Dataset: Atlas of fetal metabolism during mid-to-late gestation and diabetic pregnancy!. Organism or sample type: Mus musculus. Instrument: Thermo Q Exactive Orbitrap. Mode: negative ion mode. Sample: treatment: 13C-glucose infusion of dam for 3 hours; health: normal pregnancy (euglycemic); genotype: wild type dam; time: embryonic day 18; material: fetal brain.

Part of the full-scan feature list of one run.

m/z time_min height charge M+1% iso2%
382.0329 6.85 3.3e4 - - -
229.0834 6.85 3.1e4 - - -
333.0122 6.85 2.8e4 - - -
211.9304 6.85 2.7e4 - - -
311.1079 6.90 1.8e5 - - -
144.0050 6.90 1.5e5 - - -
114.0293 6.90 1.2e5 - - -
118.0356 6.90 1.2e5 - - -
256.0490 6.90 1.2e5 - - -
118.0838 6.90 1.1e5 - - -
227.0867 6.90 1.1e5 - - -
226.9587 6.90 1.1e5 - - -
214.9949 6.90 9.7e4 - - -
288.1195 6.90 9.4e4 - - -
245.0064 6.90 8.5e4 - - -
178.0054 6.90 8.4e4 - - -
210.0327 6.90 7.6e4 - - -
247.0495 6.90 6.7e4 - - -
351.0566 6.90 6.7e4 - - -
209.0655 6.90 6.7e4 - - -
429.0874 6.90 6.0e4 - - -
500.1247 6.90 6.0e4 - - -
429.1395 6.90 5.8e4 - - -
395.0114 6.90 5.8e4 - - -
300.0013 6.90 5.7e4 - - -
97.0029 6.90 5.3e4 - - -
228.0632 6.90 5.0e4 - - -
349.0628 6.90 4.6e4 - - -
157.0139 6.90 4.5e4 - - -
216.9921 6.90 4.4e4 - - -
216.0501 6.90 4.3e4 - - -
118.0140 6.90 4.1e4 - - -
344.1091 6.90 4.0e4 - - -
171.0764 6.90 3.6e4 - - -
313.0035 6.90 3.5e4 - - -
118.0318 6.90 2.9e4 - - -
118.0552 6.90 2.7e4 - - -
398.0566 6.90 1.9e4 - - -
401.0562 6.95 1.8e5 1 15 -
449.1137 6.95 1.3e5 - - -
276.0943 6.95 1.2e5 - - -
74.0233 6.95 1.2e5 - - -
195.1231 6.95 1.1e5 - - -
385.1152 6.95 1.0e5 - - -
227.0305 6.95 9.6e4 - - -
72.0077 6.95 9.4e4 - - -
226.9072 6.95 7.4e4 - - -
292.0156 6.95 7.1e4 - - -
259.0906 6.95 6.9e4 - - -
377.0011 6.95 6.6e4 - - -
278.0631 6.95 5.5e4 - - -
421.0270 6.95 5.3e4 - - -
332.0438 6.95 4.9e4 - - -
179.0177 6.95 3.9e4 - - -
368.1239 6.95 3.7e4 - - -
247.0033 6.95 3.7e4 - - -
248.0702 6.95 3.5e4 - - -
439.0890 6.95 3.4e4 - - -
174.0072 6.95 3.2e4 - - -
227.0415 6.95 3.2e4 - - -
384.1186 6.95 3.1e4 - - -
191.0379 6.95 3.1e4 - - -
208.0454 6.95 2.8e4 - - -
149.0441 7.00 2.2e5 - - -
414.1384 7.00 2.0e5 - - -
375.1528 7.00 1.8e5 - - -
443.1199 7.00 1.5e5 - - -
223.0491 7.00 1.3e5 - - -
299.0243 7.00 1.2e5 - - -
218.0420 7.00 1.0e5 - - -
300.1292 7.00 1.0e5 - - -
146.0445 7.00 1.0e5 - - -
381.0714 7.00 9.7e4 - - -
201.0701 7.00 9.3e4 - - -
322.0941 7.00 8.6e4 - - -
118.0161 7.00 8.2e4 - - -
302.0724 7.00 7.9e4 - - -
366.1199 7.00 7.8e4 - - -
399.0939 7.00 7.0e4 - - -
487.1463 7.00 6.3e4 - - -
221.0658 7.00 6.2e4 - - -
343.0499 7.00 5.5e4 - - -
442.1236 7.00 5.2e4 - - -
263.0702 7.00 5.0e4 - - -
219.0358 7.00 4.6e4 - - -
405.1241 7.00 4.5e4 - - -
328.1241 7.00 4.5e4 - - -
245.0770 7.00 3.6e4 - - -
182.9458 7.00 2.3e4 - - -
119.0336 7.05 1.8e5 - - -
304.1339 7.05 1.3e5 - - -
309.0933 7.05 1.2e5 - - -
131.0335 7.05 1.0e5 - - -
375.1135 7.05 7.5e4 - - -
78.9570 7.05 7.3e4 - - -
134.0444 7.05 7.1e4 - - -
190.0313 7.05 6.0e4 - - -
170.9797 7.05 5.9e4 - - -
172.0716 7.05 5.8e4 - - -
301.1234 7.05 5.6e4 - - -
